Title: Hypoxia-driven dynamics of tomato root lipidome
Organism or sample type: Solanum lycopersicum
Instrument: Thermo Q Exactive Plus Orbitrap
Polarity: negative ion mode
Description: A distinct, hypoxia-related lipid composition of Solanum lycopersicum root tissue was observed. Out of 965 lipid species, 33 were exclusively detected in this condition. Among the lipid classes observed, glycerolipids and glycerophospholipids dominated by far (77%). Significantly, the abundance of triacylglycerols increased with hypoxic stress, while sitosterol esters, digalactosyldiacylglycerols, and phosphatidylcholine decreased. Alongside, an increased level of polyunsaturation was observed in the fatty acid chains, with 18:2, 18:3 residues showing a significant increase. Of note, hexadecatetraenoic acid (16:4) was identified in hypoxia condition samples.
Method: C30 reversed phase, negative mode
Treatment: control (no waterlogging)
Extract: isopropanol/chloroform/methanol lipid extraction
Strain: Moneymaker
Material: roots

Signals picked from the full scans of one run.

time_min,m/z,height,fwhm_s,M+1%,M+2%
36.70,113.0228,2.7e5,15,-,-
36.75,112.9801,2.6e5,22,-,-
36.75,103.0386,1.6e5,7,-,-
36.82,113.0230,2.7e5,9,-,-
36.83,156.9800,1.7e5,9,-,-
36.99,113.0231,2.7e5,8,-,-
37.02,188.8872,7.9e4,97,-,-
37.07,520.9101,2.0e5,219,-,-
37.10,112.9448,2.4e5,10,-,-
37.11,112.9804,2.6e5,21,-,-
37.14,103.0386,1.7e5,44,-,-
37.21,112.9460,2.4e5,12,-,-
37.24,113.0228,2.7e5,11,-,-
37.24,158.9899,7.7e4,201,-,-
37.28,112.9803,2.7e5,26,-,-
37.38,112.9450,2.4e5,13,-,-
37.49,113.0231,2.7e5,15,-,-
37.52,113.0213,8.1e4,4,-,-
37.56,112.9802,2.9e5,22,-,-
37.58,113.0239,1.6e5,5,-,-
37.68,113.0226,2.9e5,16,-,-
37.68,112.9806,2.5e5,19,-,-
37.73,113.0242,1.4e5,5,-,-
37.76,134.8934,4.1e5,17,-,-
37.79,112.9803,2.7e5,19,-,-
37.85,112.9805,2.9e5,22,-,-
37.88,188.8870,6.7e4,5,-,-
37.90,103.0386,1.7e5,58,-,-
37.94,112.9458,2.5e5,8,-,-
38.09,112.9802,2.6e5,13,-,-
38.09,112.9450,2.4e5,12,-,-
38.14,113.0227,2.7e5,5,-,-
38.16,113.0237,2.4e5,3,-,-
38.19,112.9804,2.5e5,19,-,-
38.26,112.9459,2.2e5,16,-,-
38.31,112.9883,2.7e5,684,-,-
38.34,112.9809,2.4e5,9,-,-
38.34,100.9447,1.4e5,273,-,-
38.35,113.0231,2.9e5,9,-,-
38.35,137.0344,7.1e4,10,-,-
38.37,233.9303,4.3e5,12,-,-
38.37,112.9805,2.4e5,17,-,-
38.37,204.9398,1.8e5,149,-,-
38.37,202.9390,1.4e5,14,-,-
38.37,201.9402,1.3e5,14,-,-
38.37,198.9411,1.3e5,13,-,-
38.37,158.8921,9.4e4,15,-,-
38.37,249.9779,8.5e4,35,-,-
38.37,203.9403,8.2e4,16,-,-
38.40,234.9292,4.1e5,9,-,-
38.40,100.9245,3.8e5,6,-,-
38.40,230.9313,3.6e5,9,-,-
38.40,238.9320,2.8e5,10,-,-
38.40,232.9297,2.5e5,10,-,-
38.40,235.9308,2.2e5,8,-,-
38.40,114.9885,1.9e5,576,-,-
38.40,452.9230,1.5e5,6,-,-
38.40,127.0364,1.1e5,6,-,-
38.40,206.9419,7.8e4,12,-,-
38.43,128.9583,4.9e5,6,-,-
38.43,260.9163,4.7e5,6,-,-
38.43,328.9039,2.1e5,6,-,-
38.43,262.9117,2.0e5,6,-,-
38.43,329.9015,1.8e5,6,-,-
38.43,264.9345,1.4e5,5,-,-
38.43,397.8886,1.2e5,8,-,-
38.43,134.9205,1.2e5,8,-,-
38.43,118.9314,1.1e5,6,-,-
38.43,396.8911,1.1e5,6,-,-
38.43,157.0107,1.0e5,8,-,-
38.43,196.9463,8.0e4,5,-,-
38.43,142.9950,7.1e4,8,-,-
38.43,215.0093,7.0e4,873,-,-
38.45,261.9141,4.1e5,8,-,-
38.45,343.9950,1.4e5,8,-,-
38.45,161.9175,1.3e5,19,-,-
38.45,176.9124,1.3e5,12,-,-
38.45,235.0847,1.1e5,17,-,-
38.45,226.9623,9.4e4,9,-,-
38.45,187.9411,6.5e4,31,-,-
38.48,188.8870,2.7e5,11,-,-
38.48,162.8924,2.4e5,20,-,-
38.48,312.8364,2.1e5,10,22,-
38.48,161.8930,1.2e5,20,-,-
38.48,101.9227,1.1e5,21,-,-
38.48,328.8103,6.8e4,10,-,-
38.51,218.8774,5.3e5,14,-,-
38.51,190.8876,3.5e5,19,-,-
38.51,187.8880,2.4e5,19,-,-
38.51,184.8890,2.2e5,14,-,-
38.51,156.8937,1.8e5,18,-,-
38.51,192.8897,1.6e5,16,-,-
38.51,160.8916,1.6e5,22,-,-
38.51,159.8928,1.6e5,19,-,-
38.51,186.8872,1.5e5,15,-,-
38.51,189.8882,1.4e5,19,-,-
38.51,164.8944,9.2e4,18,-,-
38.53,336.8556,3.4e5,14,12,34
38.53,330.8570,2.1e5,13,14,60
38.53,335.8561,1.7e5,14,-,-
38.53,236.0826,1.3e5,20,-,-
38.53,144.8655,9.2e4,12,-,-
38.56,101.9323,4.8e5,19,-,-
38.56,334.8547,2.6e5,13,-,-
38.56,159.9778,2.5e5,97,-,-
38.56,333.8560,2.1e5,14,-,-
38.56,275.8957,7.1e4,16,-,-
38.59,274.8958,2.9e5,34,-,-
38.59,147.9200,2.7e5,37,-,-
38.59,160.9782,7.5e4,31,-,-
38.61,115.9150,1.1e5,19,-,-
38.61,144.9162,1.0e5,21,-,-
38.62,193.0376,8.5e4,27,-,-
38.62,144.9799,7.7e4,11,-,-
38.62,106.9170,7.0e4,27,-,-
38.64,131.9144,3.0e5,24,-,-
38.64,116.8866,7.7e4,18,-,-
38.68,148.9379,1.2e5,53,-,-
38.68,115.9606,8.8e4,19,-,-
38.69,193.9308,7.7e4,17,-,-
38.71,117.9177,4.9e5,84,-,-
38.71,130.9277,2.9e5,28,-,-
38.71,115.9153,1.2e5,24,-,-
38.73,115.9591,1.1e5,8,-,-
38.73,144.9778,9.1e4,28,-,-
38.73,116.9675,7.3e4,28,-,-
38.77,144.8672,6.5e4,5,-,-
38.81,214.8588,6.8e4,29,-,-
38.82,260.8989,1.7e5,56,-,-
38.82,202.8567,7.4e4,43,-,-
38.82,362.8755,6.4e4,46,33,-
38.83,100.9245,3.8e5,3,-,-
38.83,256.9063,2.9e5,51,-,-
38.83,198.8637,1.6e5,45,-,-
38.83,117.9237,1.5e5,74,-,-
38.83,102.9305,1.4e5,29,-,-
38.83,115.9151,1.3e5,6,-,-
38.83,115.8788,1.2e5,12,-,-
38.83,116.8864,7.1e4,7,-,-
38.85,130.9277,2.8e5,15,-,-
38.85,358.8261,8.1e4,28,40,-
38.87,228.8534,1.6e5,45,-,-
38.87,144.9165,1.1e5,46,-,-
38.88,242.9056,1.3e5,38,-,-
38.88,245.8485,8.4e4,40,-,-
38.88,113.0229,8.2e4,3,-,-
38.88,379.9384,7.5e4,35,-,-
38.89,134.9206,1.7e5,32,-,-
38.90,217.8534,1.3e5,28,-,-
38.90,363.9436,1.3e5,44,-,-
38.90,115.9153,1.2e5,14,-,-
38.90,144.9170,1.0e5,40,-,-
38.92,201.8584,3.0e5,63,-,-
38.92,351.9070,1.1e5,42,30,-
38.92,128.9273,9.1e4,78,-,-
38.92,307.8809,7.9e4,24,-,-
38.92,260.8436,7.6e4,36,-,-
38.92,112.9457,6.6e4,13,-,-
38.93,335.9122,4.6e5,56,-,-
38.93,417.8758,2.9e5,80,-,-
38.95,115.9595,1.1e5,6,-,-
38.95,144.9784,8.5e4,6,-,-
38.97,101.9323,4.3e5,38,-,-
38.97,244.8485,3.2e5,75,-,-
38.97,336.9124,1.1e5,36,-,-
39.02,134.9205,1.4e5,8,-,-
39.07,128.0340,1.1e5,8,-,-
39.07,113.0230,9.2e4,12,-,-
39.07,144.9270,7.9e4,45,-,-
39.07,112.9801,7.4e4,30,-,-
39.10,418.8762,1.2e5,64,-,-
39.14,101.9400,1.1e5,46,-,-
39.15,112.9462,6.8e4,12,-,-
39.17,130.9277,2.5e5,3,-,-
39.18,115.9151,1.0e5,11,-,-
39.23,115.9153,9.6e4,8,-,-
39.23,115.9603,9.2e4,8,-,-
39.23,144.9796,7.2e4,8,-,-
39.26,144.8646,7.3e4,10,-,-
39.27,193.9309,6.6e4,22,-,-
39.28,115.9158,8.9e4,4,-,-
39.29,100.9245,2.9e5,6,-,-
39.30,130.9277,2.2e5,4,-,-
39.30,144.9795,7.7e4,10,-,-
39.35,101.9323,3.5e5,3,-,-
39.39,100.9245,3.3e5,4,-,-
39.40,144.9167,1.0e5,22,-,-
39.41,101.9323,3.6e5,19,-,-
39.41,115.8788,1.1e5,10,-,-
39.41,144.8657,8.2e4,14,-,-
39.42,130.9277,2.4e5,3,-,-
39.43,113.0233,6.5e4,7,-,-
39.45,134.8934,4.9e5,8,-,-
39.45,134.9205,1.4e5,20,-,-
39.47,115.9150,1.1e5,6,-,-
39.49,100.9245,3.1e5,7,-,-
39.52,115.8794,9.8e4,4,-,-
39.54,144.9168,9.1e4,10,-,-
39.55,115.9155,1.0e5,11,-,-
39.56,113.0231,7.1e4,5,-,-
